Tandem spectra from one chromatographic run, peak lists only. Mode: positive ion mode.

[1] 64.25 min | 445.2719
strong (>30%): 445.2701 233.0920 175.0867
medium (5-30%): 427.2606 232.0843 231.0764 204.0897
weak (<5%): 359.0283 224.2011 203.0822 161.0714 91.0581

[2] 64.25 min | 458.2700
strong (>30%): 440.2914 410.2804 257.1158 206.0925
medium (5-30%): 412.2961 397.2488 258.1240 242.0922 214.0739
weak (<5%): 422.2813 409.2738 409.2127 379.2380 349.2490 243.1001 230.1288 215.0807 212.0821 204.1134 202.0974 187.0869 161.0712

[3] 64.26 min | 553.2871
strong (>30%): 424.2420 262.1624 205.0431
medium (5-30%): 553.2843
weak (<5%): 390.2542 349.1946 130.0502 88.0401

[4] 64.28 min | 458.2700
strong (>30%): 440.2914 410.2805 257.1159 206.0926
medium (5-30%): 422.2803 412.2965 397.2487 242.0923 214.0740
weak (<5%): 426.2397 409.2730 409.2126 379.2377 349.2485 320.2233 306.2072 258.1236 230.1296 215.0818 212.0819 204.1131 202.0977 187.0863 161.0711

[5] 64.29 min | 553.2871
strong (>30%): 553.2844 424.2419 262.1624 205.0431
weak (<5%): 390.2541 349.1940 130.0500

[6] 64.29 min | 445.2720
strong (>30%): 445.2705 233.0922 175.0867
medium (5-30%): 232.0842 231.0764
weak (<5%): 427.2590 359.0297 224.2010 204.0897 203.0821 202.0733 201.0660 161.0718

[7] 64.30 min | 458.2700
strong (>30%): 440.2914 410.2804 257.1158 206.0925
medium (5-30%): 422.2811 412.2968 397.2486 242.0922
weak (<5%): 426.2399 409.2733 409.2131 379.2370 349.2486 320.2220 306.2064 258.1233 230.1282 215.0807 214.0741 212.0815 204.1130 202.0974 187.0870 181.0609 161.0706

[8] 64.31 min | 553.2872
strong (>30%): 553.2842 424.2419 262.1624 205.0431
weak (<5%): 390.2539 349.1959 130.0502 88.0401

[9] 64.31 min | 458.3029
strong (>30%): 458.3030 440.2914
medium (5-30%): 410.2804 257.1160 242.0926 206.0926
weak (<5%): 426.2410 422.2813 412.2940 409.2136 397.2479 379.2397 349.2488 258.1237 230.1293 215.0822 214.0741 212.0826 202.0987 187.0874 161.0712

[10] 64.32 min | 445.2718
strong (>30%): 445.2707 233.0922 175.0867
medium (5-30%): 232.0843 231.0766
weak (<5%): 427.2608 359.0293 224.2015 204.0900 161.0714

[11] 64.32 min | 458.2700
strong (>30%): 440.2915 410.2802 257.1159 206.0926
medium (5-30%): 422.2804 412.2944 397.2484 242.0926
weak (<5%): 426.2392 409.2732 409.2142 379.2389 355.2380 349.2481 320.2215 258.1242 230.1297 215.0820 214.0740 212.0816 204.1136 202.0973 187.0867 181.0610 161.0713 153.0662

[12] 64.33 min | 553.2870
strong (>30%): 553.2845 424.2420 262.1624 205.0431
weak (<5%): 390.2532 349.1942 130.0503 88.0401

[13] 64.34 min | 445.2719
strong (>30%): 445.2703 233.0921 175.0867
medium (5-30%): 232.0845 231.0768
weak (<5%): 427.2620 413.2538 359.0302 224.2018 204.0903 161.0715

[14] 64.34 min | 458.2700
strong (>30%): 440.2915 410.2803 257.1158 206.0925
medium (5-30%): 422.2810 412.2969 397.2484 258.1245 242.0928
weak (<5%): 426.2387 409.2726 409.2129 408.2265 379.2389 349.2467 320.2209 230.1289 215.0824 214.0743 212.0824 204.1133 202.0973 187.0870 181.0613 161.0712 153.0660

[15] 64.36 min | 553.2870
strong (>30%): 553.2842 424.2420 262.1624 205.0431
weak (<5%): 390.2550 349.1937 130.0501

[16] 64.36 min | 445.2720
strong (>30%): 445.2708 233.0921 175.0867
medium (5-30%): 232.0838 231.0763
weak (<5%): 427.2596 359.0303 224.2014 202.0744 161.0703 91.0582

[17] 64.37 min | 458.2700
strong (>30%): 440.2913 410.2802 257.1158 206.0925
medium (5-30%): 422.2787 412.2991 397.2483 242.0923
weak (<5%): 426.2405 409.2733 409.2142 379.2382 349.2497 320.2216 258.1243 230.1299 214.0742 212.0826 204.1141 202.0985 187.0871 181.0613 161.0716

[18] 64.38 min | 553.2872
strong (>30%): 553.2844 424.2420 262.1623 205.0431
weak (<5%): 390.2539 349.1949 130.0502

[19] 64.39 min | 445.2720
strong (>30%): 445.2699 233.0920 175.0867
medium (5-30%): 427.2596 232.0841 231.0766 224.2016 204.0896
weak (<5%): 359.0291 203.0823 202.0742 177.0665 161.0710

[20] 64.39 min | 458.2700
strong (>30%): 440.2912 410.2802 257.1157 206.0925
medium (5-30%): 422.2831 412.2976 409.2151 397.2486 242.0926 214.0747
weak (<5%): 426.2407 349.2512 320.2242 258.1256 212.0828 202.0984 187.0876 181.0616 153.0664

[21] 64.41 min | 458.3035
strong (>30%): 458.3039 440.2918
medium (5-30%): 410.2803 257.1159 206.0925
weak (<5%): 426.2372 422.2832 412.2974 409.2700 409.2136 397.2465 349.2504 320.2242 306.2075 258.1250 242.0922 230.1299 214.0750 212.0828 202.0983 188.0827 187.0876 181.0619 177.0671 161.0714

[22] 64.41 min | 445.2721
strong (>30%): 445.2704 233.0921 175.0867
medium (5-30%): 232.0842 231.0765 224.2011
weak (<5%): 427.2602 413.2553 359.0275 204.0901

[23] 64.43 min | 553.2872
strong (>30%): 553.2843 424.2420 262.1623 205.0431
weak (<5%): 390.2548 349.1952 130.0500

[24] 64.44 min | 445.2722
strong (>30%): 445.2703 233.0921 175.0867
medium (5-30%): 232.0844 231.0767
weak (<5%): 427.2592 413.2552 359.0255 224.2017 204.0895 201.0666 161.0710 91.0581

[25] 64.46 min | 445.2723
strong (>30%): 445.2703 233.0919 175.0867
medium (5-30%): 427.2612 232.0841 231.0761
weak (<5%): 413.2535 224.2010 203.0823 202.0749 201.0661 161.0712 91.0582

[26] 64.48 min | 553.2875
strong (>30%): 553.2839 424.2420 262.1624 205.0431
weak (<5%): 390.2543 349.1945 130.0502 88.0399

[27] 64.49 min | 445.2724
strong (>30%): 445.2707 233.0921 175.0866
medium (5-30%): 359.0288 232.0838 231.0767 224.2009
weak (<5%): 427.2603 204.0899 203.0816 162.0786 161.0714 91.0581

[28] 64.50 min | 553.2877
strong (>30%): 424.2420 262.1624 205.0432
medium (5-30%): 553.2841
weak (<5%): 390.2546 349.1953 130.0501

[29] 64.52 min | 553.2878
strong (>30%): 424.2420 262.1625 205.0432
medium (5-30%): 553.2852
weak (<5%): 390.2540 349.1948

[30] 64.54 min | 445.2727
strong (>30%): 445.2702 233.0920 175.0867
medium (5-30%): 232.0842 231.0764 224.2013
weak (<5%): 427.2569 413.2521 359.0277 204.0899 203.0814 201.0661 191.0818 177.0656 161.0712 91.0580

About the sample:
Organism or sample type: Streptomyces coelicolor
MS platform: Diones UltiMate 3000
Study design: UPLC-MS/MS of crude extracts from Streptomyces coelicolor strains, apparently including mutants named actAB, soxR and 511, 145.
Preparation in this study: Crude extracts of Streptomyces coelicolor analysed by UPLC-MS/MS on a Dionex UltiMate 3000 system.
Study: Streptomyces data August 2019
